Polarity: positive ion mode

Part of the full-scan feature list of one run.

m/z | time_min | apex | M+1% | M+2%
543.952 | 2.29 | 7.5e3 | 79 | -
357.639 | 2.29 | 5.1e3 | - | -
446.261 | 2.29 | 2.4e3 | - | -
417.705 | 2.29 | 2.2e3 | - | -
366.216 | 2.29 | 6.7e3 | 37 | -
463.778 | 2.29 | 6.0e3 | 47 | -
411.260 | 2.29 | 2.9e3 | 49 | -
147.035 | 2.29 | 2.7e3 | - | -
262.133 | 2.30 | 6.8e3 | - | -
429.990 | 2.30 | 3.6e3 | 43 | -
201.111 | 2.30 | 3.3e3 | - | -
277.103 | 2.30 | 3.1e3 | - | -
409.537 | 2.30 | 4.7e3 | 75 | -
437.172 | 2.30 | 4.2e3 | - | -
456.772 | 2.30 | 3.9e3 | 47 | -
307.403 | 2.30 | 3.2e3 | - | -
304.851 | 2.30 | 2.5e3 | - | -
341.864 | 2.30 | 2.3e3 | 70 | -
418.200 | 2.30 | 2.1e3 | - | -
239.969 | 2.31 | 5.9e3 | - | -
594.825 | 2.31 | 4.6e3 | 60 | -
353.217 | 2.31 | 3.0e3 | - | -
304.150 | 2.31 | 3.0e3 | - | -
255.945 | 2.31 | 1.2e4 | - | -
230.141 | 2.31 | 4.8e3 | - | -
391.235 | 2.31 | 3.6e3 | - | -
334.173 | 2.31 | 3.2e3 | 45 | -
293.678 | 2.31 | 2.5e3 | - | -
216.083 | 2.31 | 2.2e3 | - | -
325.533 | 2.32 | 7.5e3 | 63 | -
218.151 | 2.32 | 7.4e3 | - | -
634.342 | 2.32 | 6.5e3 | 79 | -
440.231 | 2.32 | 2.6e3 | - | -
386.963 | 2.32 | 2.1e3 | - | -
271.920 | 2.32 | 2.1e3 | - | -
622.113 | 2.32 | 2.1e3 | - | -
346.221 | 2.33 | 8.3e3 | 18 | -
439.724 | 2.33 | 6.3e3 | 19 | -
634.335 | 2.33 | 5.5e3 | 92 | -
601.366 | 2.33 | 4.5e3 | 66 | -
